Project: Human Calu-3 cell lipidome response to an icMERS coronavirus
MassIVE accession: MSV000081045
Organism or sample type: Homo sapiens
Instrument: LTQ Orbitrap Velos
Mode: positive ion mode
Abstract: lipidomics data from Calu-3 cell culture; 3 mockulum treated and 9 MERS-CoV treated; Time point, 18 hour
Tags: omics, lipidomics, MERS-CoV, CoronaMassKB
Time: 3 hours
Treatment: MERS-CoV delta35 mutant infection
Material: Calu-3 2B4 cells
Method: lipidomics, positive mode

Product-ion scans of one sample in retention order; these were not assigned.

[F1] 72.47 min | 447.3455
moz: [85.0419, 99.0355, 141.0227, 148.9393, 289.0923, 307.1737, 429.3722]
rel: [211, 159, 735, 49, 999, 320, 32]

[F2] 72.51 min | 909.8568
moz: [578.5959, 579.6040, 580.5977, 581.6423, 582.6230, 605.6831, 606.6649, 607.6573, 608.6385, 609.6536, 610.6329, 634.6546, 635.6807, 636.6724, 892.9177]
rel: [115, 237, 172, 134, 84, 116, 511, 999, 862, 377, 273, 102, 245, 192, 134]

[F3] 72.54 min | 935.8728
moz: [550.6677, 551.6033, 552.6275, 577.6613, 578.6246, 579.6432, 580.6454, 581.6588, 603.7462, 604.6896, 605.6826, 606.6598, 607.6640, 608.6655, 631.6550, 632.6998, 633.7136, 634.7014, 635.6932, 636.6840, 660.7685, 661.7170, 662.7285, 663.7271, 664.7520, 689.7781, 917.9863, 918.9462]
rel: [68, 69, 45, 76, 211, 307, 163, 37, 49, 189, 451, 558, 644, 344, 73, 328, 668, 947, 999, 607, 200, 333, 254, 69, 44, 36, 179, 453]

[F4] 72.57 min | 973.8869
moz: [311.2348, 363.4500, 423.5067, 589.7336, 591.4588, 593.7203, 604.6898, 617.7935, 631.7060, 643.6849, 645.7269, 646.7413, 649.8627, 651.4091, 657.7812, 661.7024, 674.8549, 675.6969, 686.8684, 691.8514, 695.8792, 703.6588, 733.7653, 877.7889, 914.0269, 939.0816, 956.0898, 957.0859]
rel: [198, 54, 51, 55, 87, 63, 60, 56, 58, 106, 999, 101, 92, 51, 60, 86, 193, 82, 204, 290, 59, 74, 81, 57, 59, 61, 423, 475]

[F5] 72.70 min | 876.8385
moz: [575.5945, 577.5686, 579.5848, 591.6389, 603.5759, 605.6647, 859.8424]
rel: [59, 999, 31, 33, 436, 48, 177]

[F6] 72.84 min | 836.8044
moz: [103.9156, 115.0224, 125.0896, 184.0731, 208.1225, 249.2655, 262.8143, 550.1182, 563.5043, 577.5114, 659.2676, 729.0267, 825.1763, 826.4739]
rel: [65, 62, 68, 999, 76, 56, 56, 62, 143, 84, 83, 70, 67, 56]

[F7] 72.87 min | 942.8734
moz: [593.7007, 594.7115, 595.6959, 640.7016, 641.7744, 655.6613, 668.6927, 669.7319, 924.4291, 925.9153]
rel: [99, 255, 261, 61, 76, 31, 46, 52, 31, 999]

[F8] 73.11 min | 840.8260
moz: [184.0211, 229.2187, 369.2844, 538.7300, 553.5148, 557.4879, 565.8661, 567.9577, 585.6942, 625.6371, 678.1266, 705.9641, 724.2207, 738.8907, 762.6555, 763.5339, 764.2975, 780.8375, 781.7894, 782.9617, 785.0359, 789.9709, 795.0049, 810.5151, 822.8900, 823.9077, 824.8016, 832.0822]
rel: [224, 110, 140, 94, 109, 112, 129, 102, 140, 180, 83, 97, 148, 114, 142, 78, 100, 157, 304, 215, 155, 165, 126, 207, 999, 517, 152, 212]

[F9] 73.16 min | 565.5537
moz: [113.0727, 123.0826, 125.0805, 127.1057, 141.1401, 151.1257, 155.0976, 169.2064, 183.2257, 197.1955, 207.2451, 225.2677, 239.2852, 253.2937, 263.3046, 280.0345, 281.3031, 291.3456, 297.2986, 298.2262, 309.3855, 310.3873, 427.3409, 505.4911, 507.4449, 530.6542, 547.5122, 548.5593]
rel: [75, 63, 65, 84, 171, 80, 232, 140, 133, 116, 56, 85, 91, 212, 161, 57, 365, 318, 258, 66, 999, 104, 62, 60, 50, 65, 507, 323]

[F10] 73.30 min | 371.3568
moz: [135.0320, 136.0005, 148.0315, 150.0379, 161.0806, 162.0747, 176.1300, 190.1325, 203.1214, 204.1511, 205.1364, 216.1665, 217.1511, 230.1008, 234.1944, 235.1668, 244.1895, 245.2191, 258.2304, 259.2353, 260.2274, 261.2231, 274.2498, 275.2643, 288.3476, 289.3040, 329.1254, 353.2716]
rel: [500, 533, 519, 325, 430, 653, 389, 516, 407, 614, 398, 422, 385, 364, 707, 625, 999, 919, 442, 780, 551, 597, 376, 504, 518, 951, 326, 327]

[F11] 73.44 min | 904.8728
moz: [577.6070, 579.6640, 603.6118, 604.8440, 605.6356, 621.7680, 631.6600, 633.6670, 647.7767, 648.8112, 886.8394, 887.8395]
rel: [267, 31, 495, 57, 999, 38, 180, 33, 52, 52, 32, 181]

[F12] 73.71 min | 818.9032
moz: [169.1135, 184.0598, 547.6110, 663.5494, 800.9949, 801.9200]
rel: [34, 96, 43, 56, 253, 999]

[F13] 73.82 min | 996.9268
moz: [492.4299, 613.6173, 621.8343, 628.6860, 629.7286, 647.7150, 649.7542, 650.6963, 651.7693, 653.4771, 669.6949, 675.7714, 683.7335, 697.7917, 712.5501, 713.7758, 723.7095, 737.7319, 738.7096, 739.8667, 740.7493, 939.1634, 955.0648, 961.9084, 978.1136, 979.2611, 980.0552, 980.7424]
rel: [36, 35, 34, 74, 43, 270, 108, 219, 188, 41, 48, 31, 32, 45, 66, 47, 145, 48, 66, 41, 40, 93, 31, 40, 63, 690, 999, 39]

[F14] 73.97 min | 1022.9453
moz: [240.2930, 611.7845, 627.7026, 628.7366, 637.8351, 639.7809, 653.6176, 655.6584, 665.6916, 673.9022, 675.8618, 679.7120, 693.7698, 721.7838, 723.8575, 735.6809, 737.9207, 738.8298, 739.8710, 740.8262, 765.9155, 832.8032, 963.0294, 965.3928, 987.3818, 993.3848, 1005.4321, 1006.1730]
rel: [38, 34, 82, 110, 46, 46, 37, 53, 31, 44, 844, 45, 31, 54, 189, 47, 85, 144, 130, 220, 103, 30, 108, 61, 34, 33, 329, 999]

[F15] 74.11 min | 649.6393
moz: [135.0621, 153.1225, 155.1609, 169.1556, 211.2339, 219.1999, 225.0562, 239.2583, 240.3003, 241.2407, 253.0667, 289.3389, 297.3472, 338.6690, 374.4327, 375.4594, 393.4798, 409.4467, 413.4225, 491.5985, 589.7003, 592.6822, 593.5278, 603.7963, 605.4908, 607.6935, 631.7387, 632.7796]
rel: [112, 99, 151, 150, 185, 81, 168, 307, 128, 79, 94, 77, 186, 77, 265, 852, 999, 89, 111, 85, 258, 140, 393, 124, 143, 134, 741, 628]

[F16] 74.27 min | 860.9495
moz: [183.2076, 842.2618, 843.2308, 843.9586]
rel: [30, 64, 203, 999]

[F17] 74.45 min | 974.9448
moz: [321.2625, 328.3559, 548.6059, 563.5911, 577.6536, 591.7529, 605.6535, 606.5828, 619.7594, 633.9404, 647.7697, 673.7884, 675.7135, 689.9033, 701.7809, 725.4341, 738.6567, 813.7848, 860.9327, 911.8669, 912.9001, 914.8446, 916.2717, 929.9662, 932.8101, 956.9464, 958.0854, 974.9387]
rel: [82, 50, 74, 75, 96, 61, 348, 121, 302, 85, 78, 301, 330, 77, 373, 74, 82, 54, 71, 88, 62, 274, 154, 52, 52, 262, 796, 999]

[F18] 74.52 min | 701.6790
moz: [149.1589, 151.0954, 163.1299, 165.1161, 179.1304, 205.2474, 219.1891, 233.2702, 247.2445, 275.3395, 293.2900, 307.2237, 317.3083, 321.3356, 335.4162, 351.3668, 359.3461, 373.4109, 391.4267, 401.4558, 407.4611, 417.4886, 641.5751, 643.7443, 683.6833, 684.7620, 685.6597]
rel: [36, 38, 30, 37, 40, 68, 37, 50, 100, 84, 46, 72, 53, 40, 47, 40, 48, 555, 999, 438, 36, 60, 36, 50, 232, 127, 32]

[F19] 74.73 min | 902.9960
moz: [107.9055, 165.7987, 184.0724, 247.2916, 265.2498, 317.9028, 346.7086, 434.0849, 489.9240, 548.5063, 567.4512, 590.6586, 603.5332, 646.7178, 730.6055, 884.9891, 902.9965]
rel: [9, 10, 43, 12, 21, 11, 9, 11, 11, 9, 10, 51, 96, 32, 11, 30, 999]

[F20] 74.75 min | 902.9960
moz: [590.8232, 603.6556, 843.8043, 844.7294, 884.0090, 885.0610, 886.0651]
rel: [51, 394, 46, 58, 37, 235, 999]

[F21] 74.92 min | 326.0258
moz: [183.1363, 190.0880, 194.1280, 234.1563, 238.2787, 252.1950, 262.2752, 264.1708, 265.9671, 267.0331, 282.3393, 284.1263, 290.3142, 298.3238, 307.2241, 308.1905, 309.3373]
rel: [36, 44, 39, 31, 73, 39, 53, 66, 999, 440, 44, 113, 110, 41, 143, 515, 224]

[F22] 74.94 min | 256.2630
moz: [97.0082, 98.0397, 113.1284, 137.0275, 138.0429, 145.0096, 147.1039, 165.0415, 168.0458, 179.1905, 181.2081, 182.1187, 184.0872, 196.1922, 197.1295, 198.2041, 201.1414, 205.2527, 211.0970, 213.0478, 214.1719, 214.8235, 220.1351, 221.2115, 226.2480, 238.1955, 239.1280, 239.9316]
rel: [75, 54, 39, 49, 50, 38, 73, 50, 99, 65, 70, 82, 63, 97, 94, 126, 66, 52, 47, 58, 310, 40, 216, 80, 69, 999, 728, 64]

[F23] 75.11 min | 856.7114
moz: [184.0155, 435.4952, 592.6644, 796.3969, 838.2593, 839.1090]
rel: [999, 32, 37, 55, 33, 107]

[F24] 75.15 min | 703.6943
moz: [151.0522, 183.9677, 191.1268, 205.2343, 239.2191, 251.2674, 253.1436, 261.2056, 267.1426, 275.2779, 309.2382, 317.3353, 335.3701, 339.3865, 340.3861, 364.2997, 365.2899, 381.3461, 392.4591, 393.4562, 505.4859, 533.6184, 563.8093, 643.6682, 644.5474, 685.6552, 686.7172, 694.8755]
rel: [63, 999, 45, 56, 85, 49, 80, 72, 48, 53, 75, 46, 104, 152, 224, 693, 940, 44, 72, 234, 58, 54, 51, 132, 63, 912, 365, 112]

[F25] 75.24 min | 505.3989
moz: [156.1140, 261.2123, 281.2668, 355.7064, 407.4736, 417.5076, 419.4262, 428.2242, 429.5091, 436.4464, 445.4584, 447.4487, 448.4004, 459.5453, 462.5458, 467.9571, 477.5487, 478.4540, 487.4985, 488.4658, 496.9914, 497.7545]
rel: [56, 43, 64, 31, 37, 50, 35, 38, 37, 32, 69, 80, 76, 34, 47, 56, 68, 32, 999, 254, 419, 33]

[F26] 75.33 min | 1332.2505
moz: [500.6754, 545.6495, 611.8567, 669.1882, 682.7619, 713.6834, 754.9357, 845.0340, 898.6567, 929.0115, 954.1232, 962.5198, 984.1898, 1043.0153, 1047.8740, 1055.2100, 1091.0337, 1104.9604, 1207.7341, 1233.3903, 1243.4595, 1272.3405, 1287.2070, 1296.6980, 1313.7034, 1314.4606, 1315.3973, 1317.6962]
rel: [100, 210, 101, 230, 181, 100, 130, 105, 117, 317, 136, 231, 116, 112, 123, 125, 174, 124, 117, 236, 140, 194, 225, 109, 613, 534, 999, 293]

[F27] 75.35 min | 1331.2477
moz: [311.3097, 314.3334, 331.3405, 405.1696, 469.4260, 488.6823, 503.4997, 543.7006, 583.8702, 602.8557, 614.7401, 693.9357, 706.3641, 917.6211, 940.1009, 954.2227, 997.9439, 1048.0475, 1054.0107, 1068.1381, 1104.3328, 1158.2156, 1219.5090, 1232.4481, 1241.4688, 1275.6206, 1313.3491, 1314.4105]
rel: [141, 68, 148, 83, 116, 82, 103, 90, 145, 162, 124, 211, 136, 301, 80, 85, 155, 159, 78, 87, 129, 94, 222, 85, 94, 103, 100, 999]

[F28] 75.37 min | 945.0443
moz: [197.1994, 211.2578, 449.3643, 574.6683, 645.7050, 647.4970, 662.3284, 673.8065, 755.6647, 782.8795, 836.6783, 881.1026, 899.0044, 926.3459, 927.2907, 928.0331, 936.4892]
rel: [32, 55, 36, 34, 55, 31, 38, 35, 37, 31, 30, 56, 31, 259, 352, 999, 53]

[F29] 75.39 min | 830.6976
moz: [183.9849, 647.8875, 689.7274, 770.5148, 771.5669, 812.9066, 822.1763]
rel: [999, 35, 77, 34, 43, 134, 31]

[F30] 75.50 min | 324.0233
moz: [109.0965, 123.0641, 137.0453, 139.9917, 159.0818, 180.0909, 192.9614, 196.1316, 207.0588, 209.2278, 210.2216, 235.1752, 254.2318, 261.2179, 263.9342, 265.0856, 266.1031, 272.1225, 276.2716, 281.2028, 282.1631, 283.0918, 288.3376, 290.2345, 296.3516, 305.2733, 306.1756, 307.2405]
rel: [51, 37, 31, 41, 35, 53, 88, 94, 84, 40, 36, 33, 55, 77, 786, 782, 282, 45, 37, 34, 175, 49, 54, 31, 111, 254, 999, 334]

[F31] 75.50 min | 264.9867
moz: [95.0851, 221.9925, 222.9768, 223.9779, 224.9788, 247.2417, 247.9726, 264.9865]
rel: [35, 107, 999, 875, 429, 87, 45, 779]

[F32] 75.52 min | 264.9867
moz: [95.1233, 109.1218, 149.0828, 151.1865, 177.1325, 179.1496, 187.2054, 191.1939, 205.0461, 209.2103, 219.2169, 223.2211, 229.2514, 237.2240, 246.1926, 247.2596, 248.1503]
rel: [48, 39, 40, 39, 59, 55, 31, 67, 36, 32, 53, 40, 58, 53, 47, 999, 63]

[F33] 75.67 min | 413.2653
moz: [111.0261, 149.0685, 163.0620, 171.0008, 185.1200, 189.1019, 190.9809, 197.1001, 201.0262, 247.1744, 255.2363, 269.2292, 273.2999, 301.1683, 302.2619, 313.1971, 325.3620, 352.7228, 353.3991, 355.1173, 356.2473, 367.4317, 371.1831, 377.3251, 383.1903, 385.4049, 395.3105, 396.3753]
rel: [48, 37, 53, 85, 59, 45, 38, 43, 50, 41, 119, 61, 89, 999, 173, 42, 99, 79, 154, 169, 50, 71, 90, 62, 40, 50, 668, 127]

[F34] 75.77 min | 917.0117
moz: [309.3139, 480.4445, 552.7858, 560.4859, 563.8287, 617.7480, 656.5634, 658.6011, 745.1219, 770.6959, 775.8114, 778.0532, 782.5426, 789.7313, 811.7191, 829.2813, 832.6877, 852.4704, 856.9531, 857.7711, 858.6918, 859.4863, 871.7903, 881.7693, 898.9716, 900.0488, 900.8568, 907.9806]
rel: [156, 93, 76, 72, 75, 277, 100, 114, 71, 86, 78, 71, 174, 104, 71, 110, 194, 118, 82, 113, 251, 162, 84, 190, 447, 999, 85, 104]

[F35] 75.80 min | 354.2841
moz: [103.0070, 175.0776, 267.0798, 294.2491, 295.1718, 297.0749, 312.2855, 318.2964, 319.2626, 336.3026, 337.2769]
rel: [999, 567, 42, 41, 34, 40, 47, 31, 49, 305, 431]

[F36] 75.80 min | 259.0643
moz: [123.9392, 124.8594, 156.9602, 189.1647, 217.0185, 247.7731, 259.0650]
rel: [24, 22, 52, 20, 86, 29, 999]

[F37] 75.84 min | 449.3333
moz: [99.1095, 141.1086, 142.1229, 142.9647, 149.0232, 235.1472, 239.2782, 277.3331, 289.2921, 290.1648, 291.2217, 307.2986, 308.2940, 309.2842, 347.2921, 351.1830, 361.7832, 372.3288, 373.3416, 385.4603, 389.2562, 405.4831, 408.3549, 413.3569, 417.7479, 421.7859, 431.4889, 432.4199]
rel: [134, 313, 324, 69, 51, 37, 36, 48, 107, 357, 291, 57, 212, 168, 49, 35, 95, 35, 35, 59, 190, 68, 46, 88, 85, 40, 999, 177]

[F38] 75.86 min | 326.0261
moz: [222.9939, 223.9776, 224.9787, 266.0051, 266.9891]
rel: [30, 31, 324, 411, 999]

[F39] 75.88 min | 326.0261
moz: [137.1635, 184.1407, 190.9062, 208.1208, 209.9882, 211.2057, 216.1686, 224.2617, 231.2697, 248.1850, 251.1425, 265.0275, 266.0315, 267.0438, 268.2498, 269.2825, 281.2980, 282.2402, 284.2180, 290.1973, 291.2329, 294.2440, 296.2859, 307.2892, 308.3147, 309.2317]
rel: [43, 32, 34, 34, 36, 43, 45, 34, 64, 36, 157, 45, 999, 591, 30, 34, 47, 36, 106, 105, 103, 37, 48, 100, 495, 283]

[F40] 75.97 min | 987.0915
moz: [295.2681, 425.2744, 547.5100, 577.8198, 603.6877, 645.5427, 685.8669, 687.8466, 704.7538, 731.0357, 731.9603, 733.6692, 754.6904, 782.5425, 794.2840, 798.7007, 802.9504, 837.5258, 882.1201, 890.8622, 894.6187, 902.8666, 923.9454, 928.8734, 943.7861, 949.2054, 969.0646, 970.1192]
rel: [41, 55, 35, 53, 65, 51, 79, 146, 37, 42, 46, 49, 37, 39, 66, 71, 46, 35, 47, 67, 84, 49, 41, 49, 76, 63, 245, 999]

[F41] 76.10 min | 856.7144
moz: [184.0008, 797.6272, 821.8907, 838.9940, 839.7783]
rel: [999, 38, 36, 137, 31]

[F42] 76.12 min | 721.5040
moz: [153.8912, 170.0347, 172.0199, 184.0730, 185.0775, 320.7941, 356.3885, 357.3911, 436.5153, 464.2625, 472.5052, 475.7315, 642.6454, 644.0009, 644.2228, 688.9083]
rel: [33, 32, 33, 999, 93, 39, 418, 219, 35, 35, 31, 32, 34, 34, 37, 32]

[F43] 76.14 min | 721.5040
moz: [184.1266, 356.4234, 357.4267, 661.7167, 685.6759, 703.6950, 705.5963]
rel: [122, 999, 668, 91, 36, 158, 59]

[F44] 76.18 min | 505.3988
moz: [137.1776, 179.0476, 295.2586, 313.1809, 333.3368, 387.4204, 393.7619, 401.6518, 403.3462, 411.3281, 420.3159, 425.3639, 427.3916, 429.3979, 431.4430, 443.4571, 444.3499, 445.3559, 447.3869, 448.0381, 459.4292, 460.4952, 463.3169, 487.5166, 488.4534, 489.5120, 496.7411, 497.6042]
rel: [37, 40, 43, 36, 32, 57, 48, 32, 44, 33, 37, 46, 68, 39, 35, 76, 92, 157, 114, 33, 43, 44, 77, 999, 350, 107, 411, 165]

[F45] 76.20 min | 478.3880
moz: [149.0544, 228.1849, 277.2866, 326.2490, 349.1686, 360.1805, 374.2944, 391.3123, 405.2004, 416.4198, 418.4238, 419.3656, 420.4417, 421.1627, 423.0332, 433.2473, 434.4644, 435.3009, 437.2850, 443.3999, 448.0260, 449.3932, 450.4070, 456.1504, 459.4258, 460.5230, 461.4243, 462.5303]
rel: [46, 61, 61, 48, 85, 83, 48, 55, 227, 68, 108, 240, 83, 79, 68, 63, 61, 124, 81, 123, 78, 65, 48, 59, 46, 807, 999, 109]

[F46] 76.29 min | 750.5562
moz: [184.1342, 225.1823, 359.2718, 361.2961, 364.3087, 387.4165, 390.3267, 392.3390, 412.2842, 475.5242, 581.6184, 591.6224, 609.7544, 618.7719, 672.9257, 690.7144, 692.0829, 693.0952, 707.6768, 712.6199, 714.6827, 722.9587, 732.7126, 733.6302]
rel: [54, 38, 38, 287, 999, 448, 806, 197, 53, 35, 40, 37, 127, 55, 43, 43, 57, 87, 190, 35, 37, 33, 436, 121]

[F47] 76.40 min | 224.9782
moz: [123.1148, 124.1074, 125.1107, 137.0257, 139.1479, 149.1395, 151.1291, 155.1166, 164.1283, 165.1542, 167.0929, 168.2083, 179.1802, 182.1701, 183.1328, 189.0774, 197.1703, 206.1822, 207.1653, 208.2495, 209.1155]
rel: [66, 69, 37, 71, 31, 33, 66, 46, 45, 182, 84, 112, 217, 62, 223, 144, 40, 36, 999, 154, 56]

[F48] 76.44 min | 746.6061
moz: [184.0268, 605.6697, 623.6466, 648.7623, 688.8725, 703.6091, 704.6442, 728.7864, 729.7232]
rel: [999, 737, 32, 32, 34, 253, 54, 181, 158]

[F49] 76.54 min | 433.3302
moz: [85.0784, 99.0956, 127.0287, 128.0104, 141.0756, 148.9768, 167.0411, 174.9967, 211.1436, 275.0866, 289.1066, 293.2186, 307.1480, 319.0327, 320.9065, 321.8744, 322.9899, 324.0796, 373.2981, 374.3665, 375.3083, 389.4797, 397.3727, 398.3989, 405.3500, 415.3970, 416.4192, 425.0164]
rel: [186, 179, 649, 42, 713, 169, 42, 45, 59, 750, 967, 354, 261, 97, 999, 59, 523, 126, 96, 149, 71, 47, 54, 41, 60, 663, 437, 47]

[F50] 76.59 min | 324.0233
moz: [123.1474, 139.1388, 154.0404, 177.9749, 179.1285, 180.1953, 191.1288, 210.0654, 212.2445, 225.1001, 235.2812, 236.1557, 237.2800, 251.3096, 257.2063, 264.0140, 264.9929, 266.0112, 267.2552, 268.2217, 277.1806, 281.2382, 282.2093, 283.0619, 292.3138, 305.2999, 306.3302, 307.3175]
rel: [45, 44, 51, 45, 59, 47, 49, 53, 50, 65, 71, 77, 42, 70, 45, 999, 786, 280, 122, 70, 71, 117, 297, 65, 56, 346, 730, 284]

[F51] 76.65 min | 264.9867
moz: [221.9920, 222.9766, 223.9778, 224.9786, 247.2419, 247.9721, 264.9863]
rel: [92, 999, 871, 430, 85, 35, 778]
